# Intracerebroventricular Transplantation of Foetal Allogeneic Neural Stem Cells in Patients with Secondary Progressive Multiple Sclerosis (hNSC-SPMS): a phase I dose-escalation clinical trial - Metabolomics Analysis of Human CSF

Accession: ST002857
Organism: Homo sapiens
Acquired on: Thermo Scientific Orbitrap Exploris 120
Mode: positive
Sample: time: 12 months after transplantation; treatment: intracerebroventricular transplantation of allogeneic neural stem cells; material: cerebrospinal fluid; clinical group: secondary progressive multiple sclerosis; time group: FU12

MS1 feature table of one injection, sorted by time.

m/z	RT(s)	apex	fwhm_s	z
384.325	122	1.7e5	6	2
407.346	122	1.5e5	10	-
231.093	122	1.4e5	1	-
258.170	122	7.2e4	2	-
729.592	122	6.3e4	2	-
415.052	123	3.9e5	2	-
391.284	123	2.9e5	8	-
227.201	123	2.9e5	1	-
101.060	123	2.1e5	2	-
717.591	123	2.0e5	10	-
191.128	123	2.0e5	1	-
799.545	123	1.9e5	8	2
398.842	123	1.2e5	8	-
814.624	123	1.1e5	13	-
336.326	123	7.0e4	5	-
496.340	123	6.5e4	2	-
103.956	123	6.0e5	7	-
357.049	123	3.6e5	2	1
113.071	123	1.9e5	1	-
800.550	123	1.5e5	7	2
350.294	123	1.3e5	4	-
215.164	123	1.2e5	2	-
265.141	123	1.1e5	10	-
397.325	123	1.0e5	7	-
366.307	123	6.4e4	2	-
796.526	123	6.1e4	5	-
146.081	123	5.0e4	2	-
258.206	123	1.7e5	1	-
179.143	123	1.7e5	2	-
169.122	123	1.6e5	3	-
233.115	123	1.4e5	1	-
296.258	123	1.3e5	2	-
271.190	123	1.2e5	1	-
243.158	123	8.9e4	3	-
161.132	123	8.8e4	2	-
133.101	123	8.1e4	1	-
209.154	123	5.5e5	1	-
313.162	123	4.2e5	1	-
197.154	123	1.7e5	2	-
397.333	123	1.5e5	4	-
447.293	123	1.3e5	1	-
311.183	123	6.9e4	2	-
293.172	123	6.4e4	4	-
383.204	123	5.9e4	4	-
213.600	124	3.7e5	2	-
186.131	124	3.3e5	2	-
151.112	124	1.9e5	2	-
375.212	124	1.3e5	1	-
255.157	124	1.2e5	2	-
393.330	124	1.2e5	8	-
327.214	124	7.9e4	6	-
88.076	124	7.9e4	12	-
228.269	124	7.5e5	2	1
813.685	124	4.2e5	13	1
785.653	124	3.3e5	13	1
226.180	124	3.3e5	1	-
792.591	124	2.5e5	10	-
248.162	124	2.0e5	1	-
836.616	124	1.9e5	12	-
125.096	124	1.8e5	1	-
745.595	124	1.3e5	9	-
407.848	124	9.9e4	7	-
809.654	124	9.7e4	8	-
185.117	124	8.9e4	2	-
251.162	124	8.9e4	2	-
158.964	124	8.7e4	1	-
798.599	124	8.5e4	12	-
741.196	124	8.0e4	9	1
343.286	124	7.8e4	3	-
822.092	124	7.5e4	5	2
819.524	124	6.7e4	5	-
718.575	124	6.1e4	4	-
313.237	124	8.4e5	2	1
812.617	124	7.1e5	12	1
302.305	124	5.3e5	1	-
235.130	124	4.9e5	1	-
387.274	124	3.9e5	2	-
357.301	124	2.0e5	8	-
735.573	124	1.2e5	8	-
370.309	124	1.2e5	7	-
223.169	124	6.2e4	1	-
201.077	124	8.1e5	1	-
794.606	124	8.0e5	12	1
206.513	124	7.4e5	1	-
177.532	124	6.5e5	1	-
155.016	124	4.5e5	1	-
811.669	124	4.3e5	13	-
731.607	124	3.7e5	12	-
772.586	124	3.7e5	12	1
769.594	124	3.5e5	12	-
339.054	124	3.5e5	2	-
202.070	124	3.3e5	1	-
361.036	124	2.0e5	1	-
743.579	124	1.5e5	8	-
227.026	124	1.5e5	1	-
322.078	124	1.4e5	2	-
370.992	124	1.3e5	1	-
318.300	124	1.2e5	1	-
564.781	124	1.1e5	2	2
772.621	124	9.9e4	10	-
747.574	124	9.7e4	10	-
412.018	124	7.1e4	1	-
281.051	124	6.9e4	2	-
393.832	124	6.4e4	2	-
282.279	124	6.1e4	11	-
283.190	124	5.9e4	9	-
788.608	125	8.0e5	13	-
189.040	125	7.9e5	1	-
794.568	125	5.6e5	4	2
784.078	125	3.7e5	6	1
258.279	125	3.7e5	1	-
291.088	125	3.2e5	1	-
168.527	125	2.8e5	1	-
808.077	125	2.3e5	3	1
807.069	125	2.0e5	5	-
793.560	125	1.8e5	3	-
821.085	125	1.3e5	2	-
256.300	125	1.0e5	1	-
703.576	125	1.0e5	12	-
729.592	125	5.2e4	2	-
270.215	125	5.1e4	4	-
781.054	125	4.2e5	6	1
770.567	125	4.1e5	6	2
225.044	125	3.9e5	2	-
373.220	125	3.7e5	1	-
769.561	125	3.4e5	7	-
294.243	125	1.3e5	3	-
245.109	125	1.1e5	1	-
406.840	125	9.8e4	8	-
799.072	125	7.2e4	2	2
820.078	125	6.4e4	2	-
821.625	125	6.1e4	5	-
744.592	126	2.3e5	12	-
161.081	126	2.3e5	2	-
301.198	126	1.3e5	2	-
693.117	126	9.1e4	5	-
214.253	126	8.2e4	2	-
813.053	126	6.1e4	4	-
241.216	126	6.1e4	3	-
155.143	126	5.8e4	4	-
146.081	126	5.4e4	4	-
136.022	126	6.5e5	1	-
113.071	126	3.5e5	2	-
770.062	126	3.0e5	7	-
83.060	126	2.6e5	18	-
757.622	126	2.1e5	11	-
797.626	126	1.6e5	13	-
771.610	126	9.0e4	10	-
357.803	126	8.7e4	9	-
421.767	126	7.8e4	6	-
265.177	126	6.1e4	1	-
113.518	126	5.7e4	2	-
225.185	126	5.6e4	10	-
217.105	126	5.5e4	6	-
239.128	126	6.1e5	1	-
776.233	126	2.8e5	11	-
99.014	126	2.5e5	2	-
308.222	126	1.8e5	2	-
778.231	126	1.6e5	11	-
270.316	126	1.4e5	2	-
272.222	126	1.2e5	2	-
821.589	126	9.5e4	5	-
348.215	126	7.6e4	2	-
718.576	126	7.0e4	2	-
338.342	126	5.6e4	8	-
688.162	126	2.1e5	6	1
90.009	126	1.8e5	2	-
249.146	126	1.0e5	5	-
273.254	126	9.4e4	1	-
397.834	126	7.9e4	8	-
707.170	126	5.7e4	2	-
211.169	127	8.8e5	1	1
193.159	127	7.9e5	1	1
175.148	127	5.4e5	1	-
229.180	127	1.8e5	1	-
182.588	127	1.5e5	1	-
109.101	127	9.0e4	1	-
505.335	127	7.4e4	1	-
800.079	127	6.4e4	5	-
522.356	127	6.3e4	3	-
824.556	127	6.3e4	2	-
167.107	127	1.5e5	1	-
257.172	127	1.2e5	2	-
837.620	127	1.1e5	10	-
133.101	127	9.0e4	1	-
312.253	127	6.7e4	3	-
768.591	127	6.9e5	11	-
191.164	127	4.0e5	1	-
285.167	127	2.8e5	1	-
812.672	127	2.4e5	11	-
139.963	127	1.5e5	2	-
157.122	127	1.3e5	2	-
732.555	127	1.2e5	12	1
774.601	127	1.1e5	10	-
820.622	127	1.0e5	11	-
139.112	127	9.9e4	1	-
201.991	127	7.9e4	1	-
858.495	127	6.7e4	4	-
207.032	127	8.9e5	1	-
159.969	127	8.1e5	1	-
762.592	127	8.1e5	13	1
834.601	127	7.6e5	10	1
158.964	127	6.3e5	1	-
240.196	127	6.0e5	1	-
816.588	127	5.7e5	1	1
225.043	127	5.4e5	1	-
876.571	127	5.1e5	1	1
263.056	127	4.9e5	2	-
790.573	127	4.9e5	1	1
135.003	127	4.2e5	1	-
766.575	127	4.0e5	12	1
140.068	127	3.7e5	1	-
180.990	127	3.7e5	1	-
874.555	127	3.4e5	1	1
249.059	127	2.4e5	1	-
833.651	127	2.4e5	1	1
916.527	127	2.3e5	1	-
818.607	127	2.1e5	5	1
138.995	127	2.1e5	1	-
856.584	127	2.1e5	1	1
746.571	127	2.1e5	11	-
835.668	127	1.9e5	1	1
265.090	127	1.8e5	1	-
753.589	127	1.7e5	1	-
764.558	127	1.7e5	2	-
787.038	127	1.7e5	12	-
788.557	127	1.7e5	2	-
304.894	127	1.7e5	1	-
186.981	127	1.6e5	2	-
900.571	127	1.5e5	1	1
183.986	127	1.4e5	2	-
814.573	127	1.4e5	2	-
465.128	127	1.3e5	1	-
756.552	127	1.3e5	2	-
807.636	127	1.2e5	4	-
796.527	127	1.2e5	2	-
798.538	127	1.1e5	3	2
705.591	127	1.1e5	10	1
768.552	127	8.9e4	2	-
294.939	127	8.5e4	2	-
818.569	127	8.3e4	5	-
779.605	127	7.3e4	3	-
830.569	127	7.1e4	2	-
216.923	127	6.5e4	1	-
773.626	127	5.3e4	5	-
789.619	128	2.4e5	12	-
734.570	128	2.1e5	13	-
732.610	128	1.9e5	12	1
746.607	128	1.7e5	12	1
770.607	128	1.4e5	14	-
822.638	128	1.0e5	9	-
783.638	128	8.6e4	11	-
838.632	128	8.6e4	10	-
813.557	128	6.0e4	1	-
158.154	128	7.8e5	1	-
259.094	128	5.3e5	1	-
151.112	128	3.6e5	1	-
109.065	128	2.1e5	1	-
298.111	128	1.6e5	1	-
214.090	128	1.4e5	1	-
199.181	128	1.1e5	2	-
815.692	128	7.4e4	2	-
313.237	128	7.6e5	1	-
206.131	128	5.0e5	1	-
239.212	128	4.7e5	1	-
103.956	128	4.5e5	4	-
113.071	128	4.1e5	1	-
241.074	128	3.7e5	1	-
205.143	128	3.6e5	1	-
170.154	128	1.9e5	2	-
375.212	128	1.8e5	1	-
385.167	128	1.2e5	1	-
496.340	128	1.1e5	3	-
185.116	128	7.4e4	2	-
267.196	128	7.1e4	9	-
404.301	128	7.0e4	2	-
151.075	128	6.8e4	2	-
212.164	128	5.6e4	2	-
304.300	129	5.4e5	2	1
109.023	129	4.2e5	8	-
334.235	129	2.2e5	2	-
209.154	129	2.0e5	1	-
182.154	129	1.9e5	1	-
174.128	129	1.4e5	16	-
109.522	129	1.3e5	4	-
110.519	129	1.2e5	3	-
370.309	129	9.3e4	3	-
357.803	129	7.7e4	3	-
276.232	129	5.7e4	1	-
556.174	129	5.6e4	8	-
305.172	129	5.4e4	4	-
821.624	129	5.2e4	4	-
299.104	129	6.8e5	1	-
110.522	129	6.1e5	4	-
147.984	129	4.9e5	4	-
415.212	129	4.5e5	1	-
437.194	129	3.3e5	1	-
776.233	129	2.3e5	8	-
85.076	129	2.2e5	2	-
258.279	129	1.6e5	2	-
184.170	129	1.4e5	1	-
215.164	129	1.3e5	1	-
87.092	129	1.2e5	2	-
197.154	129	9.5e4	1	-
263.162	129	7.5e4	3	-
350.294	129	7.4e4	2	-
123.964	129	5.9e5	4	-
431.068	129	3.4e5	2	1
90.008	129	1.3e5	2	-
407.848	129	6.6e4	3	-
241.180	129	6.5e4	7	-
165.091	129	5.8e4	1	-
489.071	129	3.7e5	2	1
99.014	129	2.1e5	2	-
181.122	129	1.6e5	1	-
409.256	129	1.5e5	2	-
449.079	129	9.7e4	3	-
125.096	129	8.2e4	2	-
350.230	129	5.2e4	3	-
211.130	130	4.5e5	1	-
113.071	130	3.0e5	1	-
124.087	130	2.0e5	1	-
240.196	130	1.8e5	1	-
359.240	130	9.7e4	2	-
819.574	130	8.0e4	8	2
88.076	130	7.8e4	8	-
243.196	130	6.4e4	3	-
307.188	130	6.4e4	2	-
311.185	130	5.1e5	1	-
165.139	130	2.1e5	1	-
277.201	130	1.3e5	1	-
88.509	130	1.1e5	3	-
406.840	130	6.5e4	5	-
359.029	130	6.1e4	2	-
350.342	130	5.5e4	3	-
173.165	130	7.8e5	1	-
111.117	130	7.8e5	1	-
299.183	130	6.7e5	1	1
781.054	130	3.2e5	3	-
795.069	130	3.1e5	3	-
796.077	130	2.9e5	4	1
171.138	130	2.5e5	1	-
783.069	130	2.3e5	3	-
771.574	130	1.7e5	3	2
793.560	130	1.6e5	3	2
294.228	130	1.2e5	1	-
820.582	130	1.1e5	2	-
709.149	130	5.6e4	1	-
353.299	130	5.2e4	5	-
406.251	130	5.2e4	3	-
242.211	130	3.2e5	2	1
781.189	130	1.8e5	4	1
253.180	130	1.1e5	2	-
264.193	130	1.1e5	2	-
780.191	130	1.1e5	1	-
407.346	130	9.8e4	7	-
77.999	130	8.6e4	6	-
255.157	130	7.8e4	2	-
152.995	130	7.1e4	10	-
705.194	130	7.0e4	4	-
393.330	130	6.5e4	6	2
163.991	130	5.5e4	14	-
239.164	130	5.2e4	3	-
209.154	131	4.4e5	1	-
99.014	131	2.0e5	2	-
315.214	131	1.5e5	2	-
275.162	131	1.1e5	1	-
384.325	131	1.1e5	4	-
398.341	131	1.1e5	4	-
68.993	131	9.2e4	3	-
484.116	131	8.2e4	1	-
779.231	131	7.2e4	7	-
669.156	131	7.0e4	4	1
254.212	131	8.5e5	1	-
276.193	131	4.3e5	1	-
237.185	131	7.7e4	5	-
453.168	131	8.4e5	1	1
119.086	131	7.8e5	1	-
299.149	131	7.6e5	1	-
235.069	131	7.3e5	1	2
135.080	131	6.9e5	1	-
165.076	131	5.0e5	1	-
494.254	131	2.6e5	1	-
613.850	131	1.6e5	2	2
483.249	131	1.2e5	1	-
310.238	131	9.8e4	3	-
129.055	131	9.7e4	1	-
356.069	131	6.3e5	1	1
488.301	131	6.2e5	1	-
357.067	131	4.4e5	1	-
276.096	131	4.4e5	1	-
505.181	131	4.1e5	1	1
177.055	131	3.1e5	1	-
149.023	131	2.6e5	1	-
391.092	131	2.3e5	1	-
374.080	131	1.8e5	1	-
515.137	131	1.8e5	1	-
375.077	131	1.5e5	2	-
223.009	131	1.3e5	1	-
256.582	131	1.3e5	1	-
